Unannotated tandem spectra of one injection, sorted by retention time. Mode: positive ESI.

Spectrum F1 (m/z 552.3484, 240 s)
449.2814 / 224; 450.2844 / 69; 465.2769 / 999; 466.2807 / 306; 467.2842 / 47; 493.2724 / 290; 494.2761 / 85; 552.3475 / 140

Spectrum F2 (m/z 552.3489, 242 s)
449.2819 / 231; 450.2859 / 62; 465.2769 / 999; 466.2802 / 293; 467.2864 / 80; 493.2730 / 307; 494.2766 / 99; 552.3479 / 191

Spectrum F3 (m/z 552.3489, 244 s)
449.2822 / 219; 450.2847 / 58; 465.2772 / 999; 466.2804 / 301; 467.2838 / 57; 493.2728 / 306; 494.2761 / 96; 552.3483 / 169

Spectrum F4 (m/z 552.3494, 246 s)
447.2643 / 76; 449.2825 / 241; 463.2601 / 344; 464.2662 / 121; 465.2762 / 999; 466.2779 / 291; 491.2580 / 135; 493.2728 / 454; 494.2769 / 146; 552.3525 / 185

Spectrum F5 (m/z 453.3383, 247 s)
105.0419 / 125; 116.0425 / 144; 140.0442 / 120; 158.0687 / 343; 175.0977 / 309; 376.2768 / 120; 418.3027 / 111; 435.3266 / 999; 436.3295 / 287; 453.3388 / 353

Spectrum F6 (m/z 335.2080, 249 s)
93.0399 / 55; 103.0275 / 70; 105.0417 / 999; 106.0437 / 111; 133.0755 / 84; 185.0744 / 72; 232.0950 / 98; 317.1988 / 59; 333.2195 / 811; 335.2101 / 296

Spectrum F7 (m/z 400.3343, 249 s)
88.0818 / 738; 105.0416 / 192; 114.0998 / 275; 130.0965 / 120; 142.0975 / 120; 200.1810 / 999; 201.1850 / 143; 228.1795 / 526; 284.2073 / 270; 286.2250 / 165

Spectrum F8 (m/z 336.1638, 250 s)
103.0256 / 64; 105.0412 / 999; 106.0450 / 84; 232.0944 / 205; 334.2239 / 44; 336.1632 / 963

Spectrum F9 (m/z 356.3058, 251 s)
105.0418 / 370; 154.0990 / 142; 172.1139 / 69; 198.2013 / 87; 228.1778 / 999; 229.1834 / 155; 338.2940 / 186; 339.2993 / 61; 354.2185 / 85; 356.3056 / 293

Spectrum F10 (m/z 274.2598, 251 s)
70.0320 / 29; 88.0455 / 91; 102.0627 / 31; 105.0420 / 17; 106.0582 / 103; 212.2178 / 21; 230.2299 / 33; 256.2489 / 194; 257.2490 / 23; 274.2596 / 999

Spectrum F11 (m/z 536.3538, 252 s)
433.2846 / 191; 434.2886 / 54; 449.2817 / 999; 450.2845 / 314; 477.2778 / 148; 478.2843 / 65; 536.3516 / 180

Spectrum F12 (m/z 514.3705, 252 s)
144.0770 / 53; 236.1323 / 999; 237.1358 / 120; 425.2820 / 143; 478.3447 / 66; 496.3596 / 457; 497.3625 / 142; 514.3704 / 883

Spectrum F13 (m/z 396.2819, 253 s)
103.0261 / 44; 105.0416 / 999; 106.0452 / 89; 396.2818 / 765

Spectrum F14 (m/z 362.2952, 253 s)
274.2022 / 160; 275.2063 / 28; 292.2140 / 480; 293.2169 / 91; 362.2957 / 999

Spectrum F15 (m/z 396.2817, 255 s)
88.0817 / 107; 103.0246 / 56; 105.0415 / 999; 106.0444 / 95; 275.1856 / 141; 292.2159 / 54; 293.1966 / 338; 333.1607 / 92; 394.2603 / 78; 396.2811 / 892

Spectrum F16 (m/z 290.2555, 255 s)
81.0024 / 123; 88.0446 / 115; 95.0558 / 98; 105.0423 / 103; 118.0588 / 79; 145.0407 / 104; 145.0796 / 85; 242.2317 / 999; 243.2349 / 110; 290.2537 / 314

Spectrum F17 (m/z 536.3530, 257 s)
433.2857 / 179; 434.2888 / 58; 449.2815 / 999; 450.2852 / 302; 451.2887 / 45; 477.2762 / 65; 536.3521 / 158

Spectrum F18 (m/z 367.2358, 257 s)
105.0424 / 102; 142.0989 / 82; 144.0573 / 32; 198.2016 / 41; 243.0738 / 40; 293.1971 / 35; 365.0908 / 72; 365.2201 / 74; 365.3117 / 44; 367.2353 / 999

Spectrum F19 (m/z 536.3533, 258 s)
433.2862 / 201; 434.2895 / 64; 449.2818 / 999; 450.2854 / 291; 459.2665 / 118; 477.2770 / 72; 536.3528 / 203

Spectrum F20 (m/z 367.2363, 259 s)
93.0396 / 174; 105.0418 / 557; 119.0587 / 275; 142.0976 / 273; 175.0902 / 164; 231.1987 / 138; 263.1397 / 148; 266.1265 / 159; 365.0951 / 166; 367.2377 / 999

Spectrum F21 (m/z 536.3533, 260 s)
433.2862 / 196; 434.2896 / 63; 449.2816 / 999; 450.2852 / 305; 451.2890 / 43; 459.2666 / 129; 460.2701 / 41; 477.2773 / 60; 536.3525 / 161

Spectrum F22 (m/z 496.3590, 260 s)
236.1325 / 999; 237.1370 / 116; 478.3483 / 122; 479.3525 / 46; 496.3586 / 769

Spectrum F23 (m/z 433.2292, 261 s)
88.0820 / 476; 105.0415 / 999; 106.0433 / 91; 120.0547 / 91; 122.0696 / 345; 136.0376 / 200; 155.0177 / 85; 369.1842 / 130; 415.2488 / 90; 430.2803 / 84

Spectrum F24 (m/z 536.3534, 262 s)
433.2863 / 185; 434.2894 / 58; 447.2655 / 137; 449.2816 / 999; 450.2851 / 286; 459.2659 / 108; 477.2771 / 55; 536.3528 / 188

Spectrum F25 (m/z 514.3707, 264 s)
144.0773 / 52; 236.1325 / 999; 237.1358 / 96; 478.3477 / 45; 494.3432 / 128; 495.3455 / 45; 496.3582 / 233; 497.3632 / 76; 512.3544 / 970

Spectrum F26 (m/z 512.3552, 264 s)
144.0776 / 46; 236.1324 / 999; 237.1356 / 111; 494.3432 / 86; 496.3592 / 312; 497.3607 / 61; 512.3541 / 680

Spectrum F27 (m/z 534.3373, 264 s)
431.2693 / 204; 432.2734 / 54; 433.2837 / 93; 447.2659 / 999; 448.2702 / 287; 449.2806 / 412; 450.2848 / 98; 459.2655 / 51; 475.2630 / 161; 534.3358 / 116

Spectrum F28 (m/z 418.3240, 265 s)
105.0415 / 218; 218.1720 / 999; 219.1756 / 174; 236.1320 / 106; 376.2502 / 74

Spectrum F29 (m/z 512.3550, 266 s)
144.0777 / 67; 236.1324 / 999; 237.1351 / 125; 494.3434 / 140; 495.3459 / 50; 496.3581 / 217; 497.3618 / 45; 512.3546 / 979

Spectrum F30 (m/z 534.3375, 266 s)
431.2701 / 208; 432.2733 / 64; 433.2842 / 41; 447.2661 / 999; 448.2693 / 282; 449.2798 / 233; 450.2849 / 52; 475.2610 / 175; 534.3361 / 98

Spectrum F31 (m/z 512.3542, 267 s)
236.1323 / 999; 237.1355 / 112; 494.3425 / 115; 496.3577 / 73; 512.3543 / 798

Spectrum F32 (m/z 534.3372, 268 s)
431.2701 / 181; 432.2740 / 66; 433.2857 / 71; 447.2653 / 999; 448.2687 / 290; 449.2799 / 388; 450.2855 / 88; 475.2610 / 165; 476.2657 / 52; 534.3358 / 92

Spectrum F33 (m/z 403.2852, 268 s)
88.0820 / 125; 142.0254 / 72; 179.0581 / 50; 261.0606 / 84; 291.1535 / 100; 318.2678 / 49; 319.2689 / 66; 330.0602 / 39; 387.0817 / 87; 403.2847 / 999

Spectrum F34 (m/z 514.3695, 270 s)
236.1323 / 712; 237.1356 / 72; 494.3443 / 103; 495.3441 / 43; 496.3597 / 65; 512.3542 / 999; 514.3645 / 103

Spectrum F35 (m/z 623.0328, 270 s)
151.0877 / 226; 163.0891 / 158; 277.2015 / 271; 393.9637 / 163; 455.9819 / 142; 475.9901 / 189; 477.9850 / 265; 540.0026 / 911; 558.0156 / 261; 623.0314 / 999

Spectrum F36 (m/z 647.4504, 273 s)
279.2181 / 47; 335.2083 / 999; 336.2116 / 195; 337.2239 / 683; 338.2278 / 100

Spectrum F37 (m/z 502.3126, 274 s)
71.0539 / 58; 88.0820 / 515; 107.0568 / 76; 119.0586 / 999; 120.0623 / 93; 135.0556 / 360; 217.0625 / 45; 281.1234 / 43; 499.3743 / 57

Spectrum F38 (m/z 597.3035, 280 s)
95.0556 / 57; 98.9555 / 63; 154.9868 / 162; 172.9996 / 40; 261.0226 / 54; 263.2204 / 70; 335.0624 / 41; 337.2628 / 999; 338.2664 / 253

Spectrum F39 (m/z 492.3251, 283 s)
389.2577 / 145; 405.2535 / 999; 406.2575 / 265; 492.3253 / 181

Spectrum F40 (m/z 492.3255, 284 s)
389.2570 / 139; 405.2533 / 999; 406.2567 / 264; 407.2593 / 40; 492.3247 / 165

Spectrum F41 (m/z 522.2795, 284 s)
88.0089 / 83; 95.0562 / 53; 98.9550 / 84; 154.9869 / 142; 172.9992 / 139; 245.2093 / 44; 263.2216 / 112; 337.2628 / 999; 338.2661 / 273; 350.2588 / 131

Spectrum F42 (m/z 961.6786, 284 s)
337.2622 / 87; 389.2544 / 65; 405.2544 / 251; 406.2564 / 73; 492.3264 / 999; 493.3281 / 327; 494.3311 / 63; 522.2804 / 44; 544.2605 / 46

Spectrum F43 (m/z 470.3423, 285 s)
144.0775 / 50; 236.1324 / 999; 237.1356 / 114; 365.2568 / 77; 381.2526 / 415; 382.2567 / 74; 452.3316 / 152; 453.3343 / 49; 468.3235 / 50; 470.3428 / 686

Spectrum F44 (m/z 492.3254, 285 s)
105.0416 / 148; 122.0698 / 67; 236.1325 / 78; 389.2581 / 129; 405.2533 / 999; 406.2575 / 215; 489.3430 / 946; 490.3462 / 569; 492.3249 / 156

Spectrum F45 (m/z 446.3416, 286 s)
144.0776 / 40; 236.1323 / 999; 237.1358 / 115; 428.3298 / 81; 446.3414 / 317

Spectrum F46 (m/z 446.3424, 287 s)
88.0819 / 177; 236.1326 / 999; 237.1350 / 95; 428.3309 / 89; 446.3408 / 352

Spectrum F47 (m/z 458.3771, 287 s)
88.0817 / 79; 144.0769 / 62; 236.1327 / 999; 237.1355 / 118; 440.3299 / 164; 441.3337 / 56; 455.3573 / 666; 456.3607 / 360

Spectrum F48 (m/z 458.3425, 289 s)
236.1323 / 999; 237.1358 / 140; 440.3325 / 146; 441.3354 / 47; 455.3575 / 311; 456.3609 / 161; 458.3418 / 666

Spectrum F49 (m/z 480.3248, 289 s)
95.0562 / 71; 109.0729 / 47; 154.9876 / 49; 236.1323 / 285; 263.2215 / 42; 306.2666 / 212; 307.2695 / 45; 337.2629 / 999; 338.2662 / 217; 393.2518 / 115

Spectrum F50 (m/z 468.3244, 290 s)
365.2563 / 144; 381.2523 / 999; 382.2556 / 242; 468.3237 / 147

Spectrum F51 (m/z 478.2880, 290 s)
95.0545 / 79; 105.0402 / 157; 109.0742 / 75; 154.9865 / 63; 306.2666 / 243; 335.1825 / 91; 337.2628 / 999; 338.2655 / 328; 393.2527 / 374; 394.2566 / 95

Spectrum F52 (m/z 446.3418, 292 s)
144.0773 / 51; 236.1326 / 999; 237.1359 / 117; 428.3302 / 133; 446.3418 / 591

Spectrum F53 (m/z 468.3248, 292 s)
144.0778 / 48; 236.1329 / 999; 237.1367 / 62; 365.2553 / 41; 381.2522 / 342; 382.2563 / 91; 454.3482 / 111; 468.3222 / 48

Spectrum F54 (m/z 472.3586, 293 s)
144.0779 / 40; 236.1324 / 999; 237.1357 / 115; 454.3478 / 85; 472.3581 / 347

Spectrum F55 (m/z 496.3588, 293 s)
130.0242 / 340; 147.0525 / 219; 236.1322 / 857; 237.1357 / 99; 391.2742 / 148; 407.2699 / 999; 408.2729 / 225; 478.3483 / 145; 494.3431 / 199; 496.3603 / 648

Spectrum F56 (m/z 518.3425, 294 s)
123.0293 / 143; 184.0525 / 122; 236.1319 / 509; 337.2628 / 149; 415.2756 / 142; 431.2698 / 999; 432.2750 / 296; 433.2863 / 117; 515.3605 / 194; 516.3851 / 660

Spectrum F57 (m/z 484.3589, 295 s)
144.0775 / 56; 236.1324 / 999; 237.1359 / 119; 466.3474 / 149; 467.3506 / 48; 484.3587 / 698

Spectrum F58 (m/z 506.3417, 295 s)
105.0417 / 44; 403.2736 / 143; 419.2699 / 999; 420.2736 / 322; 503.3593 / 635; 504.3633 / 367; 506.3437 / 152

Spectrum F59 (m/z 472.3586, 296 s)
236.1324 / 999; 237.1355 / 127; 454.3476 / 88; 469.3731 / 331; 470.3766 / 174; 472.3584 / 373

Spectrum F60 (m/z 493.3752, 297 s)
391.2741 / 147; 407.2694 / 999; 408.2726 / 207; 493.3745 / 42

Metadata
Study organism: Several mushrooms species
Acquired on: impact HD
Run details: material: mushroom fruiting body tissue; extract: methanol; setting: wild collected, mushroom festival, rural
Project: Mount Pisgah Mushrooms 2019 Samples
MassIVE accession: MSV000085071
